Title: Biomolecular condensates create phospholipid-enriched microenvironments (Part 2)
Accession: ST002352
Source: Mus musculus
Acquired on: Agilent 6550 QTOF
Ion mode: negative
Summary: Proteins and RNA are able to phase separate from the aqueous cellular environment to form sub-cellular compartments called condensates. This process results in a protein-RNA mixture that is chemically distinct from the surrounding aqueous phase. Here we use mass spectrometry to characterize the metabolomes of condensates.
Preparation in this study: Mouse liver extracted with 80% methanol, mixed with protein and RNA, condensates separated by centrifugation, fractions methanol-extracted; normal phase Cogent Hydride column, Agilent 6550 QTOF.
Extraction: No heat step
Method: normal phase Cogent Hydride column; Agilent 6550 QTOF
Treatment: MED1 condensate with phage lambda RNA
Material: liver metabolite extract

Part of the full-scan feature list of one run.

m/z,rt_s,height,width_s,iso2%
254.982,57,1.8e5,10,-
61.988,58,8.8e5,13,-
207.012,58,1.3e5,13,-
168.990,58,8.9e4,48,-
248.974,59,3.2e6,50,-
180.034,59,4.1e5,11,5
161.914,60,6.0e5,11,-
485.282,60,5.2e5,7,6
178.845,60,3.1e5,7,-
180.842,60,3.1e5,6,-
171.011,60,1.9e5,11,-
192.034,60,1.7e5,10,-
545.315,60,1.5e5,4,-
162.914,60,7.7e4,11,-
80.965,60,5.5e4,10,-
133.992,61,6.3e5,11,5
515.304,61,1.3e5,5,-
531.299,61,1.3e5,5,-
736.518,61,8.3e4,5,-
426.082,61,8.2e4,9,-
233.918,61,6.2e4,6,-
497.167,61,4.8e4,11,-
482.294,62,7.4e4,4,-
152.003,63,4.3e5,12,-
110.976,63,2.3e5,15,-
158.940,63,1.2e5,13,-
80.917,63,1.1e5,11,-
232.925,63,9.8e4,5,-
78.919,63,9.2e4,12,-
248.081,63,9.2e4,7,-
116.929,64,3.0e5,11,-
391.008,64,1.6e5,10,14
59.013,64,1.3e5,10,-
444.093,64,1.0e5,13,-
194.906,64,6.3e4,10,-
130.944,64,4.9e4,30,-
377.197,65,1.3e5,8,-
496.274,65,1.2e5,13,-
189.003,65,6.0e4,6,-
512.269,67,5.4e5,7,-
865.502,67,4.0e5,7,23
361.202,67,2.1e5,7,-
170.997,67,1.5e5,14,-
153.869,68,5.3e4,21,-
273.008,69,5.5e4,15,-
817.502,70,1.0e5,8,-
819.516,70,9.1e4,9,25
215.024,70,6.6e4,14,-
191.020,72,1.0e5,17,-
130.957,73,1.1e5,21,-
790.379,73,7.6e4,8,-
498.290,74,3.0e6,8,8
135.895,74,1.6e5,37,-
129.020,74,5.9e4,17,-
134.895,75,1.4e6,36,-
136.892,75,4.7e5,38,-
300.039,75,8.4e4,17,-
132.901,75,7.0e4,36,-
137.892,75,5.5e4,38,-
636.277,76,6.6e4,6,-
664.308,76,5.9e4,5,-
903.334,77,1.0e5,8,48
686.269,77,6.2e4,5,-
818.490,77,6.0e4,5,-
714.301,77,5.5e4,5,-
608.246,77,5.2e4,5,-
946.349,78,2.5e5,7,18
919.331,79,2.4e6,8,45
774.969,79,5.6e4,5,-
671.267,80,1.4e5,7,38
479.224,81,6.3e4,5,49
259.010,81,5.8e4,22,-
419.230,83,1.2e5,5,-
613.460,83,7.8e4,4,-
319.241,84,7.2e5,4,32
561.489,84,5.0e5,4,-
563.504,84,2.4e5,4,-
557.457,84,1.7e5,4,-
559.473,84,1.5e5,4,-
519.252,84,1.0e5,6,39
555.441,84,8.1e4,4,-
207.140,84,6.0e4,5,-
597.463,84,5.9e4,5,-
34.968,85,9.5e5,7,-
255.234,85,6.1e5,5,-
283.265,85,5.3e5,4,-
363.210,85,5.3e5,4,36
36.965,85,3.9e5,7,-
317.225,85,2.6e5,4,-
339.208,85,1.7e5,4,-
281.249,85,1.6e5,4,-
315.210,85,1.6e5,4,-
327.234,85,1.4e5,4,-
337.194,85,1.2e5,4,-
279.233,85,8.3e4,4,-
292.213,85,5.8e4,4,-
341.211,85,5.2e4,3,-
303.233,85,5.1e4,3,-
410.222,86,1.9e6,5,31
437.245,86,3.0e5,7,30
393.275,86,1.4e5,7,30
165.979,86,1.2e5,7,-
389.247,87,3.0e5,6,-
391.258,87,2.1e5,6,-
413.235,87,1.4e5,8,-
333.220,87,8.9e4,5,-
365.245,87,6.7e4,5,-
271.228,87,6.1e4,4,-
299.259,87,6.1e4,5,-
372.304,88,5.1e5,6,35
242.177,88,3.2e5,6,-
278.153,88,9.4e4,6,-
293.177,89,4.8e5,5,-
483.312,89,1.7e5,5,-
329.153,89,1.5e5,5,-
236.106,89,6.7e4,4,-
505.274,89,6.0e4,9,-
331.151,89,5.2e4,6,-
421.154,90,1.5e5,6,36
605.406,90,1.3e5,4,-
386.283,90,7.2e4,6,-
485.325,90,6.2e4,6,-
514.285,91,1.1e6,5,8
503.265,91,1.4e5,4,-
479.264,91,7.6e4,5,-
404.294,92,2.3e5,14,33
388.298,92,1.7e5,6,35
455.265,92,1.2e5,4,-
477.249,92,8.4e4,4,-
418.273,92,7.1e4,11,-
457.280,92,4.9e4,4,-
429.249,93,7.2e4,4,-
471.331,94,8.7e4,3,-
402.278,94,7.1e4,8,-
398.291,94,4.9e4,4,-
621.400,95,2.7e5,4,-
420.288,95,1.8e5,10,38
406.306,95,1.6e5,5,34
183.067,96,8.1e4,7,-
607.384,96,5.2e4,5,-
345.207,96,5.0e4,4,-
186.967,98,5.7e5,4,48
208.935,98,3.9e5,16,-
210.932,98,1.6e5,15,-
453.132,98,1.2e5,6,39
158.939,98,7.2e4,9,-
422.298,99,7.6e4,4,-
577.374,99,6.4e4,6,-
579.389,99,5.8e4,4,-
80.965,100,2.7e5,10,-
629.333,100,2.4e5,5,-
110.976,100,1.6e5,20,-
241.012,100,1.6e5,21,34
498.290,101,9.4e5,6,9
631.348,101,1.8e5,5,-
396.020,101,1.4e5,4,-
398.018,101,6.8e4,4,-
514.285,102,1.0e7,4,8
226.997,102,3.7e6,19,32
773.534,102,6.1e5,4,12
747.518,102,5.8e5,4,11
512.269,102,5.5e5,4,-
885.549,102,3.3e5,5,19
745.502,102,3.0e5,4,-
619.289,102,2.8e5,3,-
555.273,102,2.8e5,4,-
124.992,102,2.8e5,8,-
719.486,102,2.7e5,4,11
142.998,102,2.0e5,22,-
173.009,102,1.9e5,23,-
163.019,102,1.6e5,7,-
166.018,102,1.5e5,7,-
152.003,102,1.4e5,9,-
509.288,102,1.1e5,4,-
208.986,102,1.1e5,22,-
530.279,102,1.0e5,4,-
507.273,102,9.3e4,3,-
531.276,102,8.9e4,4,-
447.134,102,8.5e4,4,-
857.517,102,7.9e4,5,44
136.007,102,7.9e4,8,-
111.009,102,7.8e4,24,-
633.362,102,7.6e4,3,-
733.502,102,7.1e4,4,-
599.320,102,7.0e4,3,-
883.533,102,6.0e4,5,-
759.518,102,5.7e4,4,-
571.165,102,5.0e4,4,-
305.100,103,8.5e5,168,-
497.167,103,5.1e5,5,13
188.982,103,4.2e5,5,-
248.081,103,3.6e5,5,-
220.988,103,2.2e5,4,-
238.979,103,1.7e5,5,-
170.991,103,1.6e5,5,-
290.100,103,1.2e5,209,-
270.985,103,1.1e5,4,-
483.151,103,1.0e5,5,-
252.996,103,1.0e5,7,-
302.994,103,8.4e4,3,-
